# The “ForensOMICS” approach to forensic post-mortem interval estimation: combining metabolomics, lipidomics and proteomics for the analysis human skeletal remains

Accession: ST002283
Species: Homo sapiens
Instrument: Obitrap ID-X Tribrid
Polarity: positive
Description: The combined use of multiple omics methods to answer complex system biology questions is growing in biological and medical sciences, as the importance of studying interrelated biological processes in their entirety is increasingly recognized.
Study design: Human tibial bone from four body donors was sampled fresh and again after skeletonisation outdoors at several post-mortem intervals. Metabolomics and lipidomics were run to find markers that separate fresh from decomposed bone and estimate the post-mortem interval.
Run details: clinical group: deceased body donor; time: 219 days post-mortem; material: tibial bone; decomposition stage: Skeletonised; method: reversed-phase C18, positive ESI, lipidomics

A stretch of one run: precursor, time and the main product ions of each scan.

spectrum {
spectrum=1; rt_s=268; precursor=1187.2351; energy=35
116.444 : 142 / 125.182 : 166 / 126.526 : 167 / 136.779 : 179 / 141.793 : 159
147.337 : 233 / 147.346 : 327 / 147.357 : 565 / 147.366 : 395 / 147.376 : 191
147.386 : 169 / 158.351 : 160 / 173.455 : 450 / 173.465 : 999 / 207.318 : 188
244.983 : 189 / 382.351 : 262 / 1088.612 : 243
}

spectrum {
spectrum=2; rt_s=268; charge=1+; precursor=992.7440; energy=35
98.119 : 211 / 134.958 : 337 / 182.167 : 345 / 348.891 : 386 / 463.421 : 420
558.322 : 999 / 872.392 : 416 / 977.702 : 584
}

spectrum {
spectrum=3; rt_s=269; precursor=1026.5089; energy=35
113.900 : 511 / 115.939 : 635 / 120.835 : 585 / 127.105 : 603 / 129.044 : 525
131.967 : 600 / 259.708 : 751 / 273.003 : 924 / 285.731 : 811 / 605.750 : 910
740.242 : 929 / 925.937 : 999
}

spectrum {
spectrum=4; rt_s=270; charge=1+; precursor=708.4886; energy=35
89.060 : 295 / 133.086 : 249 / 177.056 : 182 / 189.970 : 185 / 227.201 : 351
463.811 : 161 / 495.024 : 202 / 495.269 : 631 / 551.331 : 272 / 607.394 : 560
640.798 : 201 / 663.459 : 608 / 691.469 : 205 / 708.498 : 999
}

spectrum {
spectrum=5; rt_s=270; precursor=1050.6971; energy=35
105.976 : 346 / 108.851 : 358 / 145.864 : 429 / 159.092 : 550 / 159.821 : 493
218.245 : 522 / 493.379 : 999 / 977.644 : 814 / 1005.641 : 693
}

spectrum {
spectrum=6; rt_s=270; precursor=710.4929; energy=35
85.989 : 291 / 86.097 : 999 / 89.060 : 798 / 123.882 : 311 / 133.086 : 620
220.242 : 325
}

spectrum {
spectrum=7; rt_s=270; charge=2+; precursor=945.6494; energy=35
158.381 : 43 / 173.461 : 999 / 188.925 : 51 / 239.247 : 45 / 299.365 : 55
331.693 : 55 / 584.618 : 60 / 1006.156 : 63
}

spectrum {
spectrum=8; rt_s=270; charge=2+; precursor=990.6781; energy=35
155.038 : 76 / 173.458 : 999 / 173.467 : 179 / 190.295 : 82 / 213.139 : 88
232.683 : 101 / 467.950 : 109 / 471.202 : 382 / 527.264 : 115 / 583.327 : 173
990.675 : 159
}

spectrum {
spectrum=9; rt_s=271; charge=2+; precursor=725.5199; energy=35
133.085 : 505 / 141.317 : 79 / 173.454 : 180 / 173.463 : 999 / 177.112 : 194
228.832 : 75 / 256.511 : 83 / 302.187 : 82 / 406.363 : 87 / 639.439 : 89
663.529 : 192 / 782.072 : 94 / 797.949 : 105 / 1032.722 : 91 / 1134.306 : 93
1198.614 : 107 / 1257.902 : 108 / 1432.134 : 109
}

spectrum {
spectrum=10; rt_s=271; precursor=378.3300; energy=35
71.085 : 757 / 73.028 : 361 / 75.907 : 273 / 89.059 : 999 / 102.964 : 261
133.086 : 352 / 137.014 : 269 / 151.096 : 572 / 164.920 : 320 / 214.266 : 269
308.971 : 278 / 372.049 : 264
}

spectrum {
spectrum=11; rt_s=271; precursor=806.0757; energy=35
87.044 : 553 / 89.059 : 639 / 93.920 : 315 / 109.027 : 365 / 122.121 : 406
133.086 : 999 / 146.824 : 458 / 261.012 : 535 / 582.293 : 691
}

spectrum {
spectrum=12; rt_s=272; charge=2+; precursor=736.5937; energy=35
173.459 : 978 / 199.180 : 156 / 231.170 : 257 / 245.185 : 811 / 334.414 : 144
438.451 : 155 / 447.396 : 503 / 461.411 : 268 / 475.389 : 410 / 489.403 : 194
493.402 : 158 / 499.143 : 135 / 526.594 : 129 / 547.471 : 248 / 606.484 : 666
719.566 : 999 / 833.402 : 157 / 986.716 : 148
}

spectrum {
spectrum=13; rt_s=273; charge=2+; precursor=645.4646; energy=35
128.995 : 76 / 173.455 : 346 / 173.465 : 524 / 243.074 : 76 / 262.252 : 390
275.354 : 98 / 308.368 : 77 / 310.140 : 77 / 348.676 : 99 / 488.446 : 502
504.132 : 93 / 506.456 : 999 / 629.463 : 131 / 647.436 : 155 / 647.501 : 101
647.871 : 80 / 824.130 : 85 / 964.951 : 82
}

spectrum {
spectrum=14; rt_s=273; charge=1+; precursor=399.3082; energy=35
112.849 : 52 / 149.003 : 45 / 153.859 : 46 / 232.198 : 45 / 252.922 : 50
279.183 : 48 / 399.308 : 999
}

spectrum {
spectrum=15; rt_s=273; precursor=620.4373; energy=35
89.059 : 292 / 124.006 : 115 / 133.086 : 264 / 177.112 : 100 / 227.201 : 125
233.189 : 273 / 265.820 : 91 / 277.215 : 238 / 279.159 : 101 / 313.169 : 91
334.240 : 135 / 366.268 : 112 / 368.876 : 105 / 491.287 : 95 / 506.496 : 101
574.344 : 89 / 603.409 : 323 / 620.441 : 999
}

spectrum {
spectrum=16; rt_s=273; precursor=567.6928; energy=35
89.059 : 999 / 110.888 : 606 / 128.084 : 720 / 133.085 : 874 / 164.002 : 644
211.217 : 607 / 239.177 : 608 / 469.705 : 659
}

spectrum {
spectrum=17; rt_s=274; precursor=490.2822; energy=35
68.967 : 142 / 75.858 : 144 / 78.123 : 117 / 82.385 : 134 / 101.710 : 137
110.540 : 111 / 173.457 : 999 / 173.467 : 345 / 250.036 : 120 / 360.324 : 650
}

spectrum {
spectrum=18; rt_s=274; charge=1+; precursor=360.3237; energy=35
101.887 : 44 / 131.956 : 33 / 149.081 : 39 / 166.841 : 44 / 197.968 : 38
198.766 : 42 / 205.165 : 48 / 296.682 : 37 / 352.862 : 40 / 360.324 : 999
}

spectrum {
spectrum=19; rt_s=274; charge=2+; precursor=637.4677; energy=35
118.266 : 67 / 122.950 : 62 / 132.102 : 189 / 133.086 : 101 / 134.089 : 74
138.180 : 79 / 141.641 : 63 / 146.303 : 82 / 151.541 : 68 / 169.196 : 69
173.458 : 999 / 173.467 : 215 / 176.473 : 82 / 261.001 : 100 / 274.982 : 90
291.819 : 103 / 305.743 : 97 / 663.102 : 104
}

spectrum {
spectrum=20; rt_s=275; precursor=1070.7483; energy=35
119.052 : 210 / 143.958 : 223 / 173.079 : 265 / 346.961 : 276 / 578.355 : 386
620.527 : 288 / 629.365 : 999 / 647.375 : 799
}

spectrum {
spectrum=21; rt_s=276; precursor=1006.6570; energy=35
100.131 : 306 / 117.020 : 408 / 119.131 : 415 / 120.080 : 520 / 143.854 : 385
143.942 : 382 / 287.694 : 520 / 314.927 : 604 / 316.868 : 577 / 416.422 : 544
441.730 : 557 / 596.305 : 723 / 597.309 : 999
}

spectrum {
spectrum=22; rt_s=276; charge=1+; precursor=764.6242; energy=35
86.096 : 908 / 101.895 : 101 / 126.109 : 107 / 149.072 : 149 / 168.977 : 166
231.170 : 999 / 245.185 : 176 / 247.284 : 182 / 265.267 : 157 / 309.285 : 178
344.254 : 316 / 393.291 : 188 / 461.411 : 545 / 489.405 : 723 / 506.430 : 216
560.478 : 168 / 606.483 : 312 / 719.570 : 346
}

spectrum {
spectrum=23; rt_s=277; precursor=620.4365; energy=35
89.059 : 342 / 121.065 : 132 / 133.086 : 349 / 148.093 : 104 / 167.084 : 112
177.111 : 211 / 233.190 : 273 / 277.216 : 157 / 308.874 : 128 / 334.240 : 151
398.328 : 131 / 467.693 : 143 / 599.999 : 121 / 603.409 : 394 / 620.441 : 999
}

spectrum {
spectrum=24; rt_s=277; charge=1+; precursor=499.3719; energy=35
89.059 : 999 / 95.865 : 434 / 127.935 : 426 / 133.085 : 765 / 275.253 : 475
294.878 : 935 / 303.890 : 510
}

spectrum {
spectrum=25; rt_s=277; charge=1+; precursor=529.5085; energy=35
87.044 : 40 / 133.085 : 61 / 153.135 : 38 / 180.030 : 38 / 267.136 : 39
267.329 : 42 / 291.976 : 39 / 509.404 : 47 / 529.508 : 999
}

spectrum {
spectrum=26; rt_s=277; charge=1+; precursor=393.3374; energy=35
126.054 : 445 / 127.038 : 999 / 183.132 : 257 / 257.147 : 307
}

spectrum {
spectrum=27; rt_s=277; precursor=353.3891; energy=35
66.981 : 19 / 103.032 : 17 / 167.150 : 16 / 226.187 : 16 / 242.857 : 16
255.754 : 19 / 336.994 : 19 / 353.389 : 999
}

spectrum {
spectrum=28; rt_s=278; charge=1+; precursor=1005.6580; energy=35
112.907 : 217 / 120.080 : 322 / 137.077 : 285 / 278.917 : 331 / 295.191 : 305
474.668 : 308 / 516.079 : 363 / 578.297 : 370 / 594.110 : 285 / 596.307 : 999
653.257 : 353 / 691.646 : 359
}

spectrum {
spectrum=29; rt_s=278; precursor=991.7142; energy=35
109.985 : 104 / 112.075 : 120 / 139.178 : 163 / 181.097 : 185 / 245.913 : 187
247.968 : 203 / 410.949 : 191 / 540.313 : 480 / 558.323 : 999 / 602.006 : 212
991.720 : 517
}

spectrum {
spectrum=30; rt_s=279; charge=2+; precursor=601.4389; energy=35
112.826 : 88 / 119.747 : 70 / 133.085 : 467 / 134.089 : 99 / 135.283 : 88
157.301 : 91 / 173.458 : 999 / 173.467 : 320 / 177.112 : 201 / 226.032 : 97
352.250 : 104 / 389.167 : 110 / 409.095 : 117 / 416.255 : 146
}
